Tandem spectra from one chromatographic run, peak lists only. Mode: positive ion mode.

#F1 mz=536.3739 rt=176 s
	57.0714:0.041
	87.0494:0.041
	89.0644:0.047
	103.0378:0.028
	121.0648:0.063
	121.0788:0.024
	133.0853:0.026
	135.0805:0.058
	147.0825:0.040
	165.0899:0.057
	191.0865:0.038
	207.1254:0.032
	209.1162:0.072
	233.1870:0.085
	234.2011:0.042
	277.2172:0.037
	278.2195:0.079
	415.7411:0.090
	471.7983:0.162
	527.8600:0.038
	527.8745:0.051
	536.3762:1.000

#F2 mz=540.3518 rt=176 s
	57.0722:0.018
	89.0623:0.039
	118.0820:0.026
	121.0643:0.078
	131.0702:0.020
	131.0831:0.041
	132.0853:0.020
	133.0848:0.020
	147.0818:0.029
	149.0930:0.029
	159.0791:0.109
	160.0695:0.030
	165.0909:0.030
	175.0198:0.035
	175.0938:0.031
	209.1229:0.034
	233.1929:0.045
	259.2069:0.043
	277.2157:0.084
	484.1815:0.052
	513.8135:0.040
	540.3530:1.000

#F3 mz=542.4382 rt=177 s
	69.0711:0.167
	109.0678:0.209
	121.0649:0.221
	177.0960:0.133
	260.2115:0.162
	271.1564:0.454
	271.1672:0.083
	283.1494:0.338
	315.1867:0.178
	371.2416:0.290
	383.2695:0.294
	383.2858:0.196
	395.2822:0.498
	427.2875:0.311
	436.3768:0.105
	507.3569:0.226
	507.3877:0.226
	507.4059:1.000

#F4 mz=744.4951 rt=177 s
	57.0735:0.005
	87.0452:0.016
	103.0403:0.010
	121.0667:0.013
	131.0733:0.008
	133.0846:0.040
	147.0781:0.015
	147.0860:0.009
	159.0568:0.015
	177.1081:0.019
	219.1225:0.007
	233.1891:0.018
	234.1872:0.022
	263.1523:0.027
	277.2091:0.012
	277.2231:0.032
	279.1546:0.016
	447.2570:0.010
	647.4296:0.037
	736.0009:0.013
	744.4956:1.000

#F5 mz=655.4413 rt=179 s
	57.0723:0.031
	87.0430:0.008
	100.1133:0.015
	121.0638:0.016
	121.1049:0.010
	165.0922:0.027
	175.0961:0.020
	219.1725:0.017
	233.1865:0.041
	263.2116:0.010
	277.2129:0.020
	470.1193:0.013
	525.1797:0.014
	541.7922:0.028
	581.2444:0.043
	582.2499:0.183
	638.3098:0.409
	638.3461:0.030
	646.9597:0.015
	655.4374:1.000

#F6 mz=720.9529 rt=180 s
	57.0739:0.010
	87.0436:0.007
	121.0649:0.011
	133.0889:0.011
	147.0664:0.013
	165.0934:0.010
	175.0946:0.009
	177.1115:0.033
	189.0763:0.022
	191.0923:0.008
	209.1184:0.024
	233.1899:0.028
	259.2037:0.012
	271.1546:0.008
	277.2158:0.035
	309.2000:0.006
	321.2530:0.006
	491.7946:0.024
	502.3329:0.011
	591.3763:0.009
	703.5233:0.066
	720.9512:1.000

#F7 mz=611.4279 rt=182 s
	57.0738:0.016
	100.1164:0.021
	131.0705:0.033
	133.0843:0.049
	235.1257:0.022
	277.2092:0.024
	411.2279:0.058
	546.8508:0.050
	576.4086:0.034
	602.9060:0.140
	611.4217:1.000

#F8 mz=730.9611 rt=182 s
	57.0779:0.418
	89.0633:0.087
	121.0619:0.279
	121.0750:0.152
	131.0697:0.158
	133.0871:0.601
	147.0735:0.168
	148.0757:0.421
	149.0977:0.225
	175.1016:0.183
	177.1119:0.184
	178.1224:0.308
	179.1307:0.185
	209.1141:0.133
	221.1294:0.274
	233.1885:0.347
	234.1910:0.176
	235.1965:0.283
	277.2139:0.614
	278.2157:1.000
	279.2204:0.308
	321.2408:0.165

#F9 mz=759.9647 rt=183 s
	121.0587:0.109
	147.0735:0.181
	177.1170:0.199
	179.1014:0.133
	184.0730:0.202
	191.1093:0.275
	233.1964:0.684
	234.1776:0.076
	235.1964:0.114
	277.2162:0.958
	277.2397:0.166
	384.2121:0.097
	631.3514:1.000

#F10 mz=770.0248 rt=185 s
	277.2238:1.000

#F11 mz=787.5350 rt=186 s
	131.0666:0.021
	133.0824:0.007
	177.1134:0.009
	184.0733:0.009
	233.1850:0.008
	259.2018:0.008
	277.2151:0.028
	277.2321:0.008
	309.2119:0.123
	383.2496:0.023
	401.2643:0.017
	443.2344:0.011
	443.2703:0.188
	447.2773:0.014
	635.5123:0.043
	653.5152:0.050
	667.5126:0.035
	708.5010:0.009
	727.4669:0.018
	727.5271:0.037
	727.5406:0.009
	787.5392:1.000

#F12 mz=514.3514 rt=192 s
	159.0811:0.151
	203.1053:1.000
	233.1842:0.046
	235.1092:0.034
	249.1263:0.024
	279.1343:0.063
	385.1938:0.145
	391.2562:0.059
	497.3227:0.707
	497.3474:0.050

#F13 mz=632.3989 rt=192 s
	57.0784:0.010
	89.0612:0.019
	121.0619:0.026
	133.0844:0.012
	165.0899:0.041
	189.0749:0.014
	191.0879:0.041
	233.1824:0.056
	249.1018:0.026
	249.1085:0.016
	277.2222:0.091
	321.2486:0.030
	403.7458:0.020
	404.2351:0.033
	460.2921:0.014
	501.3543:0.011
	502.3402:0.022
	511.3501:0.015
	516.3641:0.083
	517.3359:0.015
	615.4738:0.144
	632.4014:1.000

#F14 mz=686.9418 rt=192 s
	57.0719:0.144
	121.0616:0.210
	133.0880:0.276
	147.0779:0.193
	159.1169:0.161
	165.0881:0.082
	166.0907:0.205
	177.1129:0.082
	191.1113:0.220
	219.1219:0.189
	233.1888:0.334
	234.1944:1.000
	235.2048:0.147
	259.2066:0.154
	260.2108:0.206
	262.2171:0.155
	277.2175:0.637
	278.2233:0.687
	279.2222:0.373
	304.2299:0.222
	305.2339:0.167
	407.2160:0.514

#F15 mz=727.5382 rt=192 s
	309.2095:0.204
	323.2252:0.107
	365.2347:0.022
	383.2543:0.043
	443.2733:0.188
	607.4951:0.085
	667.5133:1.000

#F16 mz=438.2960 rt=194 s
	112.9992:0.191
	169.0252:0.794
	253.2585:0.046
	421.2719:1.000
	438.2998:0.291

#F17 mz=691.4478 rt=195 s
	121.0643:0.017
	133.0820:0.009
	147.0809:0.011
	149.0925:0.010
	165.0921:0.017
	191.1055:0.011
	233.1926:0.033
	277.2194:0.035
	321.2460:0.022
	359.7242:0.014
	403.7453:0.008
	469.7906:0.015
	561.3810:0.017
	562.3914:0.017
	579.3674:0.007
	603.3959:0.007
	633.3160:0.018
	674.4828:0.016
	674.5110:0.012
	682.9271:0.011
	682.9648:0.008
	691.4513:1.000

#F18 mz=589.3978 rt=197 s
	57.0716:0.011
	87.0481:0.015
	89.0627:0.020
	121.0643:0.017
	133.0846:0.012
	135.0825:0.015
	147.0799:0.019
	177.1078:0.010
	209.1157:0.016
	233.1916:0.030
	253.1397:0.017
	277.2148:0.033
	297.1357:0.009
	297.1770:0.009
	389.7397:0.010
	411.2269:0.011
	474.3338:0.011
	475.7661:0.011
	515.3616:0.018
	524.8392:0.014
	545.1519:0.012
	589.3987:1.000

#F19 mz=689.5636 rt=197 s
	89.0602:0.038
	121.0642:0.041
	133.0860:0.119
	134.0916:0.035
	165.0897:0.036
	177.1123:0.072
	209.1172:0.042
	221.1418:0.039
	277.2174:0.132
	278.2185:0.078
	322.2430:0.042
	389.3436:0.049
	390.3467:0.098
	447.2608:0.109
	448.2592:0.174
	472.3428:0.038
	516.3569:0.035
	559.3813:0.322
	560.3859:1.000
	671.5180:0.049
	672.5099:0.934
	687.3434:0.037

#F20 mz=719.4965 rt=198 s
	88.1137:0.023
	89.0624:0.054
	277.2184:0.041
	659.2469:0.063
	659.2883:0.768
	719.4952:1.000

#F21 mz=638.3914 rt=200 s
	133.0818:0.102
	165.0335:0.114
	341.3081:0.219
	353.1932:0.223
	354.1988:0.501
	393.0853:0.235
	394.0878:0.294
	582.2550:1.000
	621.3056:0.369
	638.3892:0.150

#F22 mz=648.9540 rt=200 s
	57.0738:0.324
	87.0462:0.238
	89.0622:0.208
	118.0816:0.231
	121.0639:0.559
	131.0745:0.174
	133.0843:0.614
	147.0816:0.294
	165.0939:0.286
	175.0991:0.281
	177.1155:0.484
	233.1932:0.527
	234.1925:0.411
	277.2173:1.000
	278.2238:0.650
	297.1675:0.244
	321.2467:0.181
	412.2984:0.164
	516.3392:0.184
	528.2918:0.255
	532.3792:0.186
	584.3704:0.244

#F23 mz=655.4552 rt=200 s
	582.2544:0.053
	638.3135:1.000
	655.4553:0.333

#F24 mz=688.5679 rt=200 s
	89.0614:0.043
	121.0657:0.033
	133.0869:0.121
	147.0811:0.025
	149.0969:0.023
	165.0918:0.055
	177.1133:0.095
	209.1180:0.040
	221.1395:0.036
	233.1909:0.031
	259.2075:0.028
	265.1641:0.025
	277.2172:0.165
	321.2432:0.057
	359.2076:0.027
	389.3428:0.107
	403.2332:0.025
	447.2606:0.281
	515.3576:0.037
	559.3842:1.000
	671.5098:0.671
	686.3456:0.024

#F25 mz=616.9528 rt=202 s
	148.0616:0.186
	268.1277:1.000
	487.3056:0.337
	487.3289:0.674

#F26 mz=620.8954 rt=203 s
	57.0719:0.080
	87.0443:0.055
	89.0611:0.082
	121.0624:0.095
	131.0677:0.048
	133.0863:0.131
	147.0786:0.071
	149.0938:0.049
	163.1135:0.054
	165.0901:0.105
	175.0972:0.079
	177.1122:0.077
	233.1870:0.284
	277.2156:0.259
	279.2221:0.074
	321.2415:0.079
	363.1816:0.051
	447.2569:0.075
	451.2322:0.071
	491.2953:0.164
	603.4098:1.000
	620.8997:0.962

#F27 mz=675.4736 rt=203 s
	57.0708:0.047
	277.2108:0.156
	675.4756:1.000

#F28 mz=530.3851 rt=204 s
	57.0736:0.102
	87.0439:0.014
	133.0895:0.069
	161.0887:0.019
	219.1827:0.022
	265.1692:0.098
	273.2207:0.124
	317.2376:0.107
	321.2410:0.027
	323.2248:0.081
	444.3262:0.032
	530.3871:1.000

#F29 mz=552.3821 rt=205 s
	57.0728:0.022
	57.0776:0.008
	113.1327:0.006
	121.0635:0.025
	133.0806:0.010
	147.0773:0.007
	161.0950:0.007
	165.0938:0.011
	177.1061:0.007
	209.1236:0.016
	223.1023:0.008
	233.1866:0.057
	261.2125:0.009
	277.2153:0.023
	291.1950:0.019
	335.2210:0.010
	374.7624:0.022
	487.8047:0.018
	550.6347:0.007
	552.3813:1.000

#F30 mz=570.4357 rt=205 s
	57.0719:0.011
	103.0399:0.012
	119.0725:0.015
	121.0657:0.029
	133.0841:0.024
	135.0834:0.011
	147.0801:0.020
	149.0987:0.022
	165.0917:0.032
	177.0854:0.015
	183.1001:0.043
	191.0892:0.020
	223.0979:0.038
	233.1944:0.017
	277.2209:0.021
	311.1521:0.053
	329.1603:0.283
	423.2711:0.164
	441.2868:0.183
	535.3869:0.044
	535.4100:0.021
	570.4364:1.000

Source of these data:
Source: Rattus norvegicus
This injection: treatment: 10 minutes exercise; material: isolated skeletal muscle mitochondria (gastrocnemius); method: positive mode; strain: high capacity runner (HCR)
Title: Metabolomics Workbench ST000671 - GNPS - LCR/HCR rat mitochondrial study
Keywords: Metabolomics Workbench, ST000671, MS analysis
Accession: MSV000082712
